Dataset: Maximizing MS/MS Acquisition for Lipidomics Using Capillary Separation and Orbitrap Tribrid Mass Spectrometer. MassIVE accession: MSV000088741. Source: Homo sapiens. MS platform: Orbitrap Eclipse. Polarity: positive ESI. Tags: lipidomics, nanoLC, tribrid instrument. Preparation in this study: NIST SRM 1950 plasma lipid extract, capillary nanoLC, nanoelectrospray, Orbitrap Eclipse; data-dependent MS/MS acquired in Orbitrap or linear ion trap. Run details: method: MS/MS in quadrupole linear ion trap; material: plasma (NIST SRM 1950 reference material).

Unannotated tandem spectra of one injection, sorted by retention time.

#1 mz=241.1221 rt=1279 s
m/z,I
55.0271,0.02
56.9380,1.00
185.0020,0.26

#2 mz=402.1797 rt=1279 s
m/z,I
99.0301,0.79
148.9810,0.36
222.0921,0.68
225.0170,0.92
225.9921,1.00
239.0910,0.46
240.0760,0.71
295.0890,0.32
296.0811,0.87
300.0360,0.51

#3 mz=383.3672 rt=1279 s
m/z,I
56.9701,0.38
71.0251,0.26
81.1080,0.19
83.0330,0.14
85.1050,0.22
95.0370,0.34
109.0720,0.26
147.0620,0.21
160.9830,0.17
327.1711,1.00

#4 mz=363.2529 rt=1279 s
m/z,I
57.0221,0.68
71.0000,0.09
81.0470,0.11
83.1080,0.09
94.9630,0.09
148.9480,1.00
202.0770,0.08
251.0660,0.36
307.1450,0.22
345.2960,0.10

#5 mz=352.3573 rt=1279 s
m/z,I
56.9621,0.43
69.0460,0.37
81.0720,0.29
83.0540,0.35
95.0800,0.36
97.1320,0.53
99.0380,1.00
111.1001,0.27
317.3571,0.34
335.3311,0.28

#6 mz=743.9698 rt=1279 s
m/z,I
384.8690,0.25
412.8270,0.44
454.7570,0.33
469.7940,0.35
490.0340,0.29
496.8640,0.36
511.8711,0.78
538.9191,1.00
578.9670,0.26
620.9280,0.96

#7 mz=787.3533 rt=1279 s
m/z,I
86.0840,0.03
184.0880,1.00
185.0630,0.17
265.0731,0.05
308.2530,0.04
309.1510,0.03
314.3370,0.72
471.2980,0.02
769.4661,0.03
770.4180,0.18

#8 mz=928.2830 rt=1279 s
m/z,I
151.0071,0.05
599.3180,0.05
656.7261,0.06
669.9310,0.10
726.4011,0.06
740.1180,0.08
798.1160,1.00
798.7950,0.06
812.1750,0.05
910.2050,0.05

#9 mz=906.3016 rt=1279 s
m/z,I
81.0370,0.70
95.0661,0.53
184.0201,1.00
225.0561,0.33
238.9740,0.32
299.1410,0.47
355.0580,0.44
359.0620,0.70
428.9720,0.30
590.0270,0.30

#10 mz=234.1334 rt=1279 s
m/z,I
54.9231,0.19
56.9680,0.14
70.9690,0.12
83.0650,0.21
89.0390,0.13
111.0220,0.72
146.9901,0.23
155.0840,0.81
173.1200,1.00
217.1530,0.99

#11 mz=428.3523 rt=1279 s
m/z,I
165.0350,0.52
187.0040,0.40
188.0510,0.27
203.1160,0.56
204.0780,0.47
205.0910,0.39
328.2621,0.50
358.9380,1.00
373.1870,0.26
411.5020,0.28

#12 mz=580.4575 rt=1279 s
m/z,I
70.9760,0.42
104.0460,0.68
147.0101,0.48
161.1410,0.79
183.8940,0.56
203.1381,0.39
482.4310,0.37
538.1560,0.51
544.4631,0.48
562.5031,1.00

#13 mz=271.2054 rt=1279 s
m/z,I
54.9430,0.36
56.9761,0.66
88.0611,0.50
130.0170,0.45
142.0300,0.95
147.0110,0.51
159.0390,0.35
163.0430,0.51
215.1371,0.55
229.0630,1.00

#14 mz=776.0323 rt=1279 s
m/z,I
142.0971,0.24
183.9700,0.73
386.9490,0.24
428.8470,0.25
512.9611,1.00
516.9340,0.50
544.9240,0.26
580.8610,0.31
607.8931,0.25
718.0850,0.40

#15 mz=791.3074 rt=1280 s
m/z,I
95.0301,0.12
97.1010,0.13
121.0820,0.11
184.0310,0.55
197.1230,0.08
253.2320,0.35
267.1950,1.00
310.2201,0.94
490.9211,0.08
533.8930,0.08

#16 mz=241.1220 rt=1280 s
m/z,I
57.0191,1.00
57.9701,0.35
185.0961,0.07
186.0941,0.24
224.0500,0.03

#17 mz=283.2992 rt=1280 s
m/z,I
54.9320,0.12
57.0160,0.02
69.0011,0.03
83.1050,0.02
88.0910,0.34
142.0921,1.00

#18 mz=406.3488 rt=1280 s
m/z,I
56.9911,0.07
61.9201,0.04
71.0390,0.03
239.1031,0.05
295.2031,0.13
314.3530,0.20
315.3110,1.00
351.2440,0.17

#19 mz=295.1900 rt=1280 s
m/z,I
57.0151,0.24
69.0130,0.05
71.0500,0.11
73.0181,0.24
81.0360,0.06
85.0770,0.06
91.0130,0.23
95.0820,0.07
224.9921,1.00
227.0150,0.17

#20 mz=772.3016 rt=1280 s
m/z,I
68.9931,0.12
83.0150,0.12
184.1550,1.00
220.9670,0.21
224.9740,0.12
239.0730,0.18
268.3320,0.16
295.1570,0.11
490.0470,0.74
534.1920,0.12

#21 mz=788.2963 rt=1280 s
m/z,I
97.0331,0.07
184.0181,1.00
269.2381,0.08
294.3030,0.15
311.3410,0.21
312.2631,0.12
490.0570,0.32
533.8640,0.15
534.2640,0.07
772.3911,0.18

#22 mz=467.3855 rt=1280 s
m/z,I
89.0300,0.40
104.0870,0.42
122.9840,0.33
133.0591,0.38
142.1181,0.36
154.0891,0.45
173.0391,0.31
184.1031,1.00
311.2530,0.76
328.3820,0.43

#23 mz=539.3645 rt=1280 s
m/z,I
340.2390,0.03
341.3430,0.07
429.3510,0.15
485.3850,1.00

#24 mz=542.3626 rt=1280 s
m/z,I
85.0421,0.09
104.0890,0.04
209.1081,0.03
227.0580,0.17
342.3730,0.03
430.2860,0.14
483.2210,0.08
485.3770,0.14
486.3470,1.00
507.5490,0.03

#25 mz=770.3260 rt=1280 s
m/z,I
97.0130,0.02
184.0190,0.17
267.2321,0.03
314.3361,1.00
490.0950,0.03
770.3230,0.15

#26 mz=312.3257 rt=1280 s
m/z,I
56.9761,1.00
72.9600,0.21
81.1081,0.20
221.1640,0.34
222.0820,0.84
225.0490,0.30
226.0900,0.29
239.0220,0.28
240.0170,0.83
249.1530,0.41

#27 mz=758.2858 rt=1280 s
m/z,I
166.9051,0.08
184.0450,1.00
185.1120,0.09
238.9950,0.08
299.0511,0.29
300.0190,0.22
358.8390,0.07
360.0060,0.11
415.0480,0.07
416.1040,0.07

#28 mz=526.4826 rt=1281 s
m/z,I
85.0340,0.03
415.3080,0.25
471.3271,1.00

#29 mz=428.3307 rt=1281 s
m/z,I
56.9781,0.14
71.0800,0.19
139.1190,0.32
140.1030,0.14
185.1620,0.29
186.1650,0.17
187.0650,0.26
203.0810,1.00
204.0961,0.61
327.2170,0.26

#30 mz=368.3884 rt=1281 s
m/z,I
56.8921,0.15
84.1100,0.11
101.0841,0.43
102.0660,0.51
197.1051,0.21
198.0250,0.17
311.3330,1.00
312.1360,0.22
350.2520,0.20
353.2600,0.87

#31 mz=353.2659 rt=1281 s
m/z,I
57.0101,1.00
185.0840,0.29
241.1080,0.50
297.2130,0.28

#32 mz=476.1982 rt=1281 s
m/z,I
142.0870,1.00
202.0401,0.26
240.0720,0.25
241.0991,0.26
334.8730,0.31
367.1220,0.27
372.0980,0.40
419.3181,0.44
423.1970,0.71
461.4220,0.26

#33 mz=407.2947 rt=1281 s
m/z,I
56.9720,0.08
61.9040,0.04
69.0380,0.02
70.9660,0.03
239.1001,0.05
295.2190,0.14
314.2690,0.20
315.2851,1.00
315.8940,0.03
351.2850,0.17

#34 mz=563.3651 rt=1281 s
m/z,I
395.2170,0.10
451.2451,1.00
507.3530,0.53

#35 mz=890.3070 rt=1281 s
m/z,I
128.0330,0.15
268.2161,0.26
294.2791,0.35
311.3270,0.46
312.3000,0.22
590.0100,1.00
590.4360,0.17
633.8990,0.31
634.2550,0.28
872.2610,0.49

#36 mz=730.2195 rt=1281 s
m/z,I
81.0710,0.27
95.1070,0.45
135.1590,0.38
184.0710,0.42
208.1740,0.17
234.2360,0.69
252.1900,0.26
476.0150,1.00
519.8380,0.42
520.2181,0.35

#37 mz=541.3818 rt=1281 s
m/z,I
84.9630,0.03
104.1070,0.03
184.1340,0.03
227.0271,0.06
341.3590,0.03
429.2280,0.03
430.2680,0.18
483.2321,0.04
485.3830,0.14
486.4230,1.00

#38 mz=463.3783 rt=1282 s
m/z,I
73.0160,0.17
148.9920,0.14
167.0170,0.20
177.0810,0.18
342.0390,0.24
358.9820,0.31
360.0201,1.00
407.4101,0.84
430.1350,0.39
445.4220,0.22

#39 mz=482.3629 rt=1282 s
m/z,I
57.0351,0.04
73.9471,1.00
89.0960,0.04
104.0851,0.12
133.0850,0.07
142.0720,0.04
184.0570,0.08
283.1630,0.07
341.3190,0.05
422.3481,0.12

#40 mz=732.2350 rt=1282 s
m/z,I
68.9251,0.24
81.0420,0.31
95.0240,0.32
97.0440,0.27
109.0450,0.12
110.9980,0.15
184.0620,0.89
210.1970,0.36
236.2070,0.70
254.0981,1.00

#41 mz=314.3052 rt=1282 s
m/z,I
54.9131,0.36
57.0141,0.39
61.9390,0.44
71.0401,0.17
81.0070,0.22
91.0461,1.00
92.0390,0.62
148.9890,0.40
149.9460,0.28
225.0170,0.54

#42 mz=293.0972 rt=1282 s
m/z,I
56.9460,0.10
71.0111,0.10
81.0470,0.08
95.0711,0.09
97.0250,0.09
101.0440,0.38
123.0441,1.00
148.9960,0.32
197.0190,0.17
275.2700,0.08

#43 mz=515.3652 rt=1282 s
m/z,I
56.9800,0.03
213.1121,0.04
269.2330,0.05
347.1410,0.23
389.2141,0.07
403.2881,0.69
413.2841,0.05
458.2230,0.03
459.3510,1.00
469.5250,0.02

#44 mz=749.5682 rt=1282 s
m/z,I
123.0460,0.10
182.1420,0.17
184.0481,0.18
311.2860,0.09
368.4020,1.00
475.8551,0.11
566.6141,0.06
689.7950,0.04
690.4590,0.06
749.5590,0.88

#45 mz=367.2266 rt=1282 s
m/z,I
56.9261,0.17
69.0250,0.03
95.0921,0.03
197.1420,0.73
255.0190,0.11
293.1411,0.05
311.1400,0.23
339.3070,0.04
349.2451,0.21
367.2281,1.00

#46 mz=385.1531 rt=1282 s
m/z,I
149.0450,0.37
221.0390,0.25
223.0370,0.46
225.0020,0.81
226.0850,0.31
226.9910,1.00
239.0430,0.23
241.0120,0.41
299.0520,0.23
331.1390,0.45

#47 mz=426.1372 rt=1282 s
m/z,I
56.8990,0.18
80.9331,0.18
94.9841,0.27
101.0310,0.24
228.9540,0.71
271.0610,0.38
348.8770,0.19
355.7830,1.00
370.2071,0.31
383.7950,0.22

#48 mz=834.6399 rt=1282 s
m/z,I
86.0480,0.13
184.0570,1.00
184.9860,0.28
236.2920,0.08
240.9391,0.20
297.0480,0.22
353.3210,0.13
356.9601,0.07
574.5540,0.16
651.4700,0.09

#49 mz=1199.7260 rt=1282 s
m/z,I
126.0460,0.22
185.9600,0.14
203.9560,0.17
236.2551,0.69
254.3041,0.14
264.2800,0.82
474.4051,0.36
492.5110,1.00
816.5790,0.13
978.7791,0.14

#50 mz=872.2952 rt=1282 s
m/z,I
85.1140,0.10
97.0520,0.17
184.0030,0.26
294.3081,0.24
314.3531,0.21
315.3450,0.21
316.2360,0.30
589.9880,1.00
633.8600,0.23
872.3071,0.12

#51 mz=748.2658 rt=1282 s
m/z,I
86.0920,0.13
126.1311,0.13
184.0840,0.39
224.1760,1.00
475.8440,0.64
476.1830,0.53
520.0001,0.89
565.4150,0.33
689.5250,0.20
730.2441,0.32

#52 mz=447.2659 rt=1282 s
m/z,I
57.0351,0.43
72.9660,0.15
90.9820,0.13
99.0850,0.09
148.9600,1.00
166.9530,0.17
342.9500,0.10
359.0390,0.15
361.0150,0.35
412.3071,0.13

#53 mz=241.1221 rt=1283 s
m/z,I
54.9490,0.27
56.9641,1.00
58.0311,0.57
81.0590,0.21
102.0110,0.29
109.0660,0.15
113.0800,0.15
122.9950,0.15
187.1350,0.34
201.1310,0.15

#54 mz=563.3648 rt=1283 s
m/z,I
104.1141,0.04
211.0160,0.08
230.9780,0.08
268.8810,0.03
314.3240,1.00
314.8911,0.03
451.2800,0.14
452.2630,0.48
507.2600,0.04
508.3841,0.27

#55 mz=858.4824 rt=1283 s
m/z,I
81.0300,0.07
119.0421,0.82
133.0560,0.06
184.0350,0.66
236.2381,0.06
237.0120,0.11
427.2501,1.00
485.0171,0.06
576.0051,0.09
620.0480,0.07

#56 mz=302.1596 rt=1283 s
m/z,I
54.9320,0.13
56.9760,0.08
81.0080,0.10
99.0240,1.00
102.1011,0.29
123.0980,0.13
141.0780,0.19
163.0390,0.11
202.0380,0.07
213.0450,0.21

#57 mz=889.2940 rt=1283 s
m/z,I
80.9610,0.09
83.0760,0.13
95.0940,0.09
111.9700,0.08
127.0171,0.19
268.3111,0.13
293.2060,0.11
310.2461,0.94
310.8080,0.09
311.3380,1.00

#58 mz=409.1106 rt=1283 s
m/z,I
57.0071,0.86
185.0040,0.44
228.9780,0.07
241.1100,1.00
270.9700,0.06
297.2371,0.44
353.1560,0.03
394.3221,0.16

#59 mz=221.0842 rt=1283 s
m/z,I
56.9980,0.08
72.9751,0.28
75.0121,0.11
90.9940,0.26
93.0030,0.12
107.0960,0.06
121.0560,0.05
149.0381,1.00
177.0940,0.08
209.0370,0.12

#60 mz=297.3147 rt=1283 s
m/z,I
57.0181,1.00
185.0090,0.19
227.0051,0.05
241.1420,0.31

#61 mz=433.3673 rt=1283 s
m/z,I
57.0371,0.64
71.0461,1.00
85.1031,0.66
120.1490,0.45
123.1560,0.20
135.0020,0.37
135.9681,0.21
148.9760,0.98
151.1010,0.26
166.9840,0.47

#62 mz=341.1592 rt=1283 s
m/z,I
56.9600,0.26
71.0900,0.14
73.0390,1.00
85.1031,0.08
91.0760,0.88
95.1200,0.13
97.0431,0.10
99.1320,0.90
285.0520,0.10
324.9670,0.33

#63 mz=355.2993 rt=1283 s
m/z,I
56.9871,0.55
72.9820,0.71
91.0090,0.73
97.0520,0.11
187.0390,0.20
243.1260,0.13
249.1010,0.12
268.9620,0.19
285.0041,1.00
299.1780,0.20

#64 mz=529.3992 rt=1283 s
m/z,I
86.0561,0.06
104.0731,0.77
184.0910,1.00
346.2790,0.03
417.3010,0.02
473.3010,0.06
511.3871,0.17

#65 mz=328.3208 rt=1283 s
m/z,I
56.9901,0.09
69.0691,0.04
71.0580,0.06
74.0441,0.05
75.9060,0.15
82.9981,0.03
220.9980,0.09
224.9960,0.03
238.9700,0.11
328.3240,1.00

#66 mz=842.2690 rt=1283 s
m/z,I
94.8990,0.06
119.0250,0.07
124.9830,0.12
137.9751,0.05
183.9931,0.40
569.8980,0.07
570.8710,0.06
616.0170,1.00
656.1191,0.15
824.2711,0.08

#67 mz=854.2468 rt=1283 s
m/z,I
72.9280,0.27
184.0140,0.45
285.0160,0.29
301.1640,0.28
355.1150,0.56
356.1050,0.53
357.1960,1.00
358.0440,0.52
358.9720,0.51
360.9830,0.38

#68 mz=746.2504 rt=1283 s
m/z,I
81.0881,0.18
83.0431,0.11
95.0511,0.23
109.1230,0.22
184.0921,0.54
239.2140,0.20
264.2170,1.00
282.2590,0.49
476.0500,0.41
540.9540,0.11

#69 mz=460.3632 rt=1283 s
m/z,I
148.9881,0.30
158.9801,0.85
159.9930,0.28
166.9430,0.20
224.9980,0.21
226.9940,0.25
241.0201,0.28
383.3441,0.18
384.4050,1.00
405.2390,0.58

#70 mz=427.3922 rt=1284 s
m/z,I
57.0251,0.09
71.0891,0.14
81.1161,0.04
97.0461,0.03
121.1271,0.12
139.1440,0.31
149.1131,0.03
167.0930,0.02
185.1270,0.30
203.0910,1.00

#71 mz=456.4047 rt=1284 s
m/z,I
57.0600,0.09
59.9230,0.19
78.0670,0.99
81.0460,0.10
97.0721,0.09
123.0101,0.31
239.3020,0.12
283.2190,0.23
299.2771,0.12
316.3240,1.00

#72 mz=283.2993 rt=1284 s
m/z,I
54.9671,0.22
55.9780,0.06
56.9491,0.16
68.9920,0.15
83.0610,0.10
88.0510,0.49
89.0800,0.26
97.1230,0.08
142.0970,0.90
143.0571,1.00

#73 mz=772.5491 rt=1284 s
m/z,I
86.0530,0.07
184.0791,1.00
184.9510,0.14
221.1101,0.06
224.9880,0.07
239.0060,0.10
295.2310,0.04
299.0310,0.04
490.0770,0.05
490.9750,0.06

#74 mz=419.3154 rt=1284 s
m/z,I
56.9960,0.72
71.0400,0.93
85.1110,0.72
86.0980,0.26
148.9540,1.00
149.9810,0.75
150.9731,0.69
171.1030,0.73
172.1730,0.37
403.2160,0.34

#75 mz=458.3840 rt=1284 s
m/z,I
109.0840,0.28
127.0471,1.00
132.9380,0.13
152.9751,0.36
181.0360,0.55
185.1720,0.16
199.0430,0.26
203.0220,0.38
308.3091,0.70
402.1971,0.35

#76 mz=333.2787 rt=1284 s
m/z,I
81.0781,0.14
95.0970,0.20
109.0321,0.12
135.0920,0.11
163.0600,0.10
196.9630,0.08
259.2230,0.23
277.0771,0.11
305.2680,0.19
333.2751,1.00

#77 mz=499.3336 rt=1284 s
m/z,I
331.2620,0.03
387.2230,0.34
443.3091,1.00

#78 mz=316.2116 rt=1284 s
m/z,I
54.9820,0.33
81.0480,0.30
102.0480,0.40
123.1220,0.22
139.0670,0.30
140.1081,0.19
148.9251,0.23
176.0271,0.30
216.1521,1.00
227.1840,0.22

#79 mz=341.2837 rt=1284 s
m/z,I
54.9421,0.19
56.9691,0.30
70.9980,0.17
73.0821,0.61
85.0471,0.17
91.0591,0.55
95.1031,0.14
99.0510,1.00
284.2560,0.16
324.9710,0.20

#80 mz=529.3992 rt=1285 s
m/z,I
86.0390,0.06
104.1031,0.78
184.1310,1.00
185.0580,0.26
347.2840,0.05
355.2050,0.03
369.3170,0.05
474.2790,0.03
495.3941,0.02
512.4160,0.22

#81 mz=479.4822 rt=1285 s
m/z,I
69.0520,0.99
71.0320,0.32
83.0601,0.71
95.0210,0.39
97.1040,0.65
109.1320,0.67
111.1410,0.61
123.1230,0.76
142.0520,1.00
423.2170,0.48

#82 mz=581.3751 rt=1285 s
m/z,I
197.0510,0.04
230.9560,0.10
250.9720,0.04
269.0470,0.09
314.3170,1.00
329.2891,0.03
411.0900,0.08
525.2800,0.05
564.3021,0.34
581.3820,0.40

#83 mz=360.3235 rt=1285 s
m/z,I
56.9790,0.08
95.0301,0.08
197.0790,0.13
212.9940,0.26
214.9550,0.11
228.9660,1.00
231.0820,0.09
279.1130,0.34
295.1010,0.18
305.1151,0.15

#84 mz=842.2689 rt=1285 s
m/z,I
125.0760,0.07
184.0570,1.00
185.0560,0.18
185.7831,0.06
411.9290,0.08
572.0320,0.08
615.9920,0.52
616.9460,0.77
657.3671,0.06
825.3050,0.07

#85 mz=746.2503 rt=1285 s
m/z,I
109.0450,0.28
184.1160,1.00
264.0840,0.23
265.2170,0.58
282.2981,0.24
476.7860,0.21
564.5190,0.94
623.6661,0.31
688.4030,0.39
688.7870,0.31

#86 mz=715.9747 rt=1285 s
m/z,I
356.6920,0.42
384.8010,0.95
399.7570,0.34
426.6630,0.59
427.0690,0.37
441.8290,0.70
468.8610,0.69
510.8230,1.00
578.9460,0.60
605.9790,0.38

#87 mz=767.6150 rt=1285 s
m/z,I
81.0341,0.02
156.0721,0.03
184.0721,0.04
311.3480,0.10
368.3581,1.00
394.3800,0.04
466.5040,0.05

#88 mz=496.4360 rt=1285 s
m/z,I
86.0991,0.05
104.1220,0.62
184.0150,1.00
313.3101,0.03
340.3351,0.05
478.3900,0.16

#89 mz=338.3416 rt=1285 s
m/z,I
57.0010,0.14
69.0830,0.08
71.0340,0.07
83.0620,0.08
84.0240,0.13
85.1131,0.06
97.0751,0.09
102.1380,0.52
283.2930,1.00
284.1880,0.09

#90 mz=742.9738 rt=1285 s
m/z,I
454.0150,0.21
468.6841,0.13
495.7620,0.17
510.8050,0.15
538.0800,0.41
558.5660,0.17
559.4951,1.00
619.5551,0.13
619.9150,0.16
620.2980,0.18

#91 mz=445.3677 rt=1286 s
m/z,I
72.9870,0.22
99.0891,1.00
116.9771,0.65
139.0370,0.28
149.0790,0.27
203.1480,0.29
358.8881,0.26
359.7970,0.32
360.1570,0.39
369.2851,0.62

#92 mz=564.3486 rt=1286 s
m/z,I
71.0030,0.03
85.0730,0.03
210.9870,0.04
211.9781,0.02
230.9590,0.07
232.0591,0.02
268.9480,0.03
314.3411,0.34
315.2950,1.00
509.3000,0.04

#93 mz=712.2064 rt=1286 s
m/z,I
81.0000,0.24
119.1130,1.00
133.0110,0.45
184.0170,0.30
422.6960,0.34
506.9020,0.44
591.4790,0.39
602.0010,0.38
647.5110,0.63
695.4681,0.57

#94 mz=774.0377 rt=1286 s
m/z,I
354.8810,0.37
382.7900,0.56
424.6780,0.43
466.8820,0.74
508.9110,1.00
512.9990,0.41
540.8901,0.62
576.9821,0.59
603.9720,0.64
713.7680,0.40

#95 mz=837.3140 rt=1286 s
m/z,I
97.1180,0.41
123.0860,0.61
126.0501,0.55
135.0140,0.32
140.0840,0.41
184.1361,0.80
216.0670,1.00
355.9521,0.31
490.1230,0.49
623.4090,0.49

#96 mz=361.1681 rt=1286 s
m/z,I
129.0760,0.06
197.0930,0.10
213.0650,0.23
214.9771,0.15
228.9241,1.00
231.0150,0.09
249.0790,0.05
279.0420,0.31
295.0751,0.21
305.2110,0.06

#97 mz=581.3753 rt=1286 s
m/z,I
81.0460,0.03
101.9940,0.03
311.3310,0.10
314.3170,0.16
315.3281,0.34
368.3720,1.00
412.2060,0.03
441.3151,0.07
526.3080,0.03
565.4011,0.17

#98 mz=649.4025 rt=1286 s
m/z,I
184.0940,0.11
369.1201,0.06
425.2170,0.23
481.3040,0.59
536.7480,0.02
537.3181,1.00
593.3850,0.26

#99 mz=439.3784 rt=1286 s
m/z,I
102.0340,0.07
126.0370,0.07
144.0771,0.20
145.0771,0.09
283.2970,0.07
327.0540,0.07
340.3800,0.30
341.3021,1.00
379.3160,0.19
382.9340,0.07

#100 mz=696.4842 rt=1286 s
m/z,I
119.1151,0.68
133.0320,0.20
536.4020,0.26
549.3520,0.34
584.3780,0.55
592.3901,0.38
605.4551,0.42
640.3530,0.74
648.4440,0.33
661.5010,1.00

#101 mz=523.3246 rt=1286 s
m/z,I
86.0600,0.05
104.0611,0.70
183.9790,1.00
185.1430,0.21
365.1761,0.12
381.2951,0.05
403.2761,0.06
463.3430,0.44
467.1240,0.04
505.3860,0.25

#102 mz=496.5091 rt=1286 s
m/z,I
86.1031,0.06
104.0831,0.61
184.0710,1.00
258.0360,0.02
313.2321,0.04
340.3581,0.05
478.2961,0.15

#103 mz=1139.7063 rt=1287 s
m/z,I
250.2360,1.00
273.8931,0.14
292.0490,0.20
455.3000,0.17
506.4500,0.15
506.7700,0.34
526.3481,0.31
703.9920,0.14
793.4711,0.19
830.6890,0.29

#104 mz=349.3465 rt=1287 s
m/z,I
56.9130,0.85
70.9760,0.41
83.0110,0.36
95.1051,0.54
97.0830,0.40
109.1420,0.40
111.1510,0.33
123.1450,0.33
147.0961,1.00
228.9270,0.41

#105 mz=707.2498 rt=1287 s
m/z,I
230.2250,0.78
231.1561,1.00
691.2510,0.42

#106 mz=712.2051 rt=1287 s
m/z,I
184.0880,0.68
381.9210,0.49
423.8860,0.59
507.8550,0.91
575.9250,0.36
584.4641,0.34
592.3220,0.73
640.4900,0.92
648.3221,1.00
696.5040,0.41

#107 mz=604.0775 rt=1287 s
m/z,I
83.0781,0.66
126.0830,1.00
385.7650,0.12
399.9930,0.10
413.8260,0.11
489.8600,0.35
490.2671,0.23
512.8960,0.10
533.8021,0.11
562.0780,0.10

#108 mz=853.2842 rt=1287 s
m/z,I
163.9140,1.00
184.1560,0.15
299.0630,0.15
301.0061,0.10
355.0000,0.26
355.8430,0.13
356.9790,0.14
358.1720,0.14
359.9571,0.11
712.3071,0.39

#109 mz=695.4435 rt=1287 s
m/z,I
237.1111,0.13
347.2140,0.14
471.2880,0.49
479.2701,0.17
527.3220,0.32
535.3651,0.63
583.3151,0.96
591.4200,0.60
639.4551,1.00
647.4271,0.49

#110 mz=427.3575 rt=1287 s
m/z,I
57.0220,0.10
71.0411,0.14
81.0370,0.04
121.1040,0.13
139.1640,0.29
149.0410,0.03
157.0770,0.03
165.0850,0.02
185.1770,0.29
203.1261,1.00

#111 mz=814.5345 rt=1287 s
m/z,I
125.0030,0.59
184.0660,1.00
185.0351,0.11
264.2610,0.10
282.3350,0.41
300.2600,0.07
536.5860,0.19
554.3600,0.62
554.7661,0.55
572.5830,0.54

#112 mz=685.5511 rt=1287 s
m/z,I
86.0830,0.04
148.9541,0.04
184.0201,0.99
356.0881,0.04
358.9110,0.08
359.8600,0.05
502.4030,0.07
570.6670,1.00
626.4740,0.07
644.5500,0.05

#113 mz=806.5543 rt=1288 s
m/z,I
86.0551,0.03
184.0880,1.00
185.0260,0.14
221.9980,0.13
282.1601,0.04
341.1880,0.05
354.0720,0.06
355.1691,0.03
551.3821,0.05
651.5380,0.03

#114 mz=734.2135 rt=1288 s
m/z,I
140.0771,0.08
184.0660,0.45
210.1430,0.75
264.2810,0.10
300.2081,0.10
510.8470,0.08
536.5820,0.14
554.5131,1.00
572.3701,0.18
572.8301,0.13

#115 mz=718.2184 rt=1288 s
m/z,I
95.0581,0.13
109.0981,0.11
184.0580,1.00
196.1350,0.11
222.2081,0.12
240.1710,0.26
470.8940,0.14
512.9470,0.14
670.4911,0.08
671.5101,0.11

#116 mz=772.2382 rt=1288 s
m/z,I
69.0990,0.11
97.1050,0.11
184.0611,1.00
239.0520,0.18
294.2680,0.18
299.1190,0.13
315.2791,0.19
316.2160,0.12
490.0540,0.64
533.9351,0.11

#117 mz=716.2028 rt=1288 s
m/z,I
282.3050,0.37
356.6850,0.42
384.8150,0.86
426.7470,1.00
441.7671,0.41
468.9690,0.39
510.9320,0.78
542.8281,0.37
578.8981,0.57
606.0001,0.43

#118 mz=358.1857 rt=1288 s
m/z,I
56.9620,0.15
71.0720,0.11
73.0861,0.08
80.9930,0.09
90.9790,0.11
99.0650,1.00
100.0161,0.44
177.0181,0.08
270.1440,0.14
341.1631,0.20
